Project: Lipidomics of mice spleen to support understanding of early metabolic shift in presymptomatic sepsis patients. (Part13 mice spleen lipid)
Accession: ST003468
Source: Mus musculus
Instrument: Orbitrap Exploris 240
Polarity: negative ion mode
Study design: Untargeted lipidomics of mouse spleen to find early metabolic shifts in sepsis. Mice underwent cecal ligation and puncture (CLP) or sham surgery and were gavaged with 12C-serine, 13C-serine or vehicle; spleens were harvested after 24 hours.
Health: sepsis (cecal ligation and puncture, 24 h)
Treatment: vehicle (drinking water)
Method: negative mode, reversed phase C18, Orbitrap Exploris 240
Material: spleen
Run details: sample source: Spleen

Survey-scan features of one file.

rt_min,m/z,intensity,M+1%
12.59,1160.052,1.5e5,-
12.59,1061.140,1.5e5,95
12.60,1063.135,1.7e5,41
12.62,900.594,2.1e5,-
12.62,1010.234,1.7e5,-
12.63,1161.054,1.6e5,-
12.65,834.613,2.4e5,27
12.65,829.643,1.8e5,-
12.66,1052.172,2.2e5,98
12.69,778.575,2.0e5,-
12.70,1051.175,2.3e5,-
12.70,372.901,2.0e5,-
12.70,1062.066,2.0e5,80
12.74,1060.066,1.5e5,85
12.77,1093.058,9.8e5,88
12.78,304.914,7.4e5,-
12.79,1090.060,9.4e5,98
12.80,1092.058,1.3e6,-
12.81,1085.166,4.6e5,-
12.81,1024.177,2.5e5,-
12.82,1017.196,2.7e5,38
12.83,862.558,2.8e5,-
12.85,924.528,1.8e5,53
12.88,863.561,1.5e5,-
12.89,288.936,2.4e5,-
12.97,611.545,1.5e5,21
12.97,209.834,1.4e5,-
13.00,600.513,1.5e5,38
13.01,610.541,3.2e5,-
13.04,1090.060,8.4e5,104
13.04,1110.118,6.7e5,89
13.04,908.638,2.0e5,48
13.04,882.622,1.9e5,-
13.05,1092.058,1.4e6,75
13.05,858.622,4.1e5,60
13.05,1056.093,3.2e5,-
13.05,1037.195,2.7e5,86
13.05,1096.053,2.7e5,51
13.05,1138.067,2.2e5,80
13.05,1127.170,2.2e5,85
13.07,1057.091,3.7e5,72
13.07,1055.091,3.0e5,-
13.07,1114.127,2.8e5,60
13.07,1024.179,2.6e5,-
13.07,897.153,1.8e5,43
13.08,728.559,3.4e5,-
13.08,1039.196,3.1e5,-
13.08,1066.135,2.1e5,75
13.08,718.539,1.8e5,48
13.08,1055.165,1.4e5,-
13.09,1152.019,5.1e5,81
13.09,1162.051,4.6e5,75
13.09,1144.142,4.1e5,48
13.09,1160.052,4.0e5,85
13.09,1150.020,3.5e5,94
13.09,806.103,1.9e5,50
13.09,1136.068,1.6e5,109
13.09,972.190,1.6e5,47
13.11,1089.158,4.2e5,98
13.12,1180.208,3.6e5,58
13.12,1250.104,1.5e5,119
13.13,1230.207,4.6e5,-
13.13,1232.200,4.4e5,81
13.13,917.185,3.7e5,55
13.13,494.106,1.7e5,-
13.14,1237.144,4.8e5,-
13.14,928.080,2.5e5,58
13.14,1293.164,1.8e5,-
13.14,927.081,1.7e5,-
13.15,325.184,5.4e5,-
13.15,683.172,4.5e5,54
13.15,1291.170,3.8e5,-
13.15,1289.170,2.5e5,-
13.15,778.569,1.9e5,-
13.15,1157.180,1.9e5,-
13.16,776.560,8.1e5,-
13.17,1183.125,1.3e6,55
13.17,1238.144,6.1e5,83
13.18,1179.186,9.7e5,-
13.18,1100.429,9.0e5,104
13.18,800.625,6.8e5,49
13.18,1235.145,4.7e5,115
13.18,804.197,4.5e5,-
13.18,803.197,4.4e5,-
13.18,1196.163,3.7e5,-
13.18,378.918,3.0e5,-
13.20,203.074,1.1e6,-
13.20,1227.150,8.2e5,52
13.20,201.071,6.8e5,-
13.20,1225.153,5.2e5,-
13.20,1124.269,4.9e5,-
13.20,1204.143,4.2e5,-
13.20,884.638,4.1e5,-
13.20,879.214,3.3e5,-
13.20,491.359,3.1e5,-
13.21,1198.186,1.2e6,76
13.21,1154.188,8.9e5,-
13.21,982.118,6.8e5,97
13.21,1213.261,6.4e5,74
13.21,1151.187,6.3e5,-
13.21,981.117,5.4e5,-
13.21,1197.157,5.3e5,-
13.21,1211.263,4.5e5,114
13.21,339.200,3.6e5,-
13.22,953.122,1.1e6,79
13.22,937.110,9.6e5,-
13.22,752.559,5.8e5,72
13.22,1218.103,3.9e5,-
13.23,1085.217,1.0e6,82
13.23,812.542,9.3e5,54
13.23,1065.136,6.7e5,-
13.23,921.149,5.8e5,-
13.24,1178.124,1.3e6,103
13.25,1203.128,2.7e5,59
13.26,1381.857,7.4e5,67
13.26,764.559,4.4e5,-
13.26,662.572,3.3e5,-
13.26,1240.151,3.2e5,-
13.26,1202.124,2.2e5,-
13.26,1012.138,1.8e5,-
13.26,1010.130,1.6e5,-
13.26,652.544,1.4e5,-
13.28,778.575,1.2e6,47
13.28,1291.169,9.2e5,-
13.28,1213.155,5.4e5,-
13.28,843.661,5.4e5,44
13.28,1215.150,4.4e5,-
13.28,1212.157,4.3e5,-
13.28,1239.166,3.0e5,-
13.28,1355.836,2.2e5,89
13.28,995.078,2.2e5,90
13.28,297.153,1.9e5,-
13.29,794.570,7.2e5,54
13.29,820.584,5.5e5,53
13.29,1057.225,2.9e5,99
13.29,377.273,1.8e5,-
13.29,1226.165,1.7e5,-
13.29,1186.126,1.7e5,-
13.29,1147.093,1.5e5,-
13.29,371.066,1.5e5,-
13.30,1221.188,5.2e5,117
13.30,949.163,5.0e5,92
13.30,817.643,4.2e5,37
13.30,1040.211,3.5e5,-
13.30,1110.117,2.4e5,-
13.30,299.002,1.8e5,-
13.30,862.556,1.4e5,-
13.31,857.675,1.0e6,53
13.31,770.570,7.1e5,56
13.31,1032.192,6.6e5,65
13.31,842.627,6.6e5,58
13.31,1084.188,4.2e5,-
13.31,1039.208,2.9e5,-
13.31,925.662,2.3e5,60
13.31,1205.133,1.8e5,-
13.31,1317.273,1.8e5,-
13.31,838.557,1.4e5,-
13.32,1292.169,8.9e5,61
13.32,1289.171,7.4e5,117
13.32,920.643,5.0e5,45
13.32,1211.157,4.0e5,-
13.32,1041.200,3.3e5,69
13.32,869.645,3.3e5,49
13.32,868.644,2.5e5,-
13.32,988.633,1.8e5,-
13.32,1044.185,1.6e5,-
13.32,1132.245,1.5e5,112
13.32,1132.134,1.5e5,-
13.32,1077.181,1.5e5,-
13.34,221.025,2.9e5,-
13.34,256.955,1.9e5,-
13.34,1351.135,1.6e5,-
13.34,221.842,1.5e5,-
13.35,493.242,2.5e5,-
13.36,1233.197,7.6e5,60
13.36,688.588,4.5e5,41
13.36,1043.191,2.3e5,-
13.36,210.950,2.2e5,-
13.36,219.845,2.1e5,-
13.36,678.559,2.0e5,-
13.36,805.594,1.5e5,-
13.37,817.158,1.9e5,-
13.37,819.156,1.6e5,-
13.37,341.049,1.5e5,-
13.38,1180.201,8.9e5,-
13.38,1252.103,3.8e5,69
13.38,1174.194,2.5e5,-
13.38,1160.164,2.1e5,-
13.38,1101.192,1.8e5,-
13.39,609.557,4.4e5,-
13.39,1183.200,3.2e5,-
13.39,1244.074,2.6e5,86
13.39,796.584,2.0e5,-
13.39,729.178,1.9e5,-
13.40,1162.054,1.3e6,57
13.40,792.612,1.0e6,42
13.40,1164.216,8.0e5,53
13.40,1171.083,4.8e5,83
13.40,1115.056,3.2e5,80
13.40,310.931,2.9e5,-
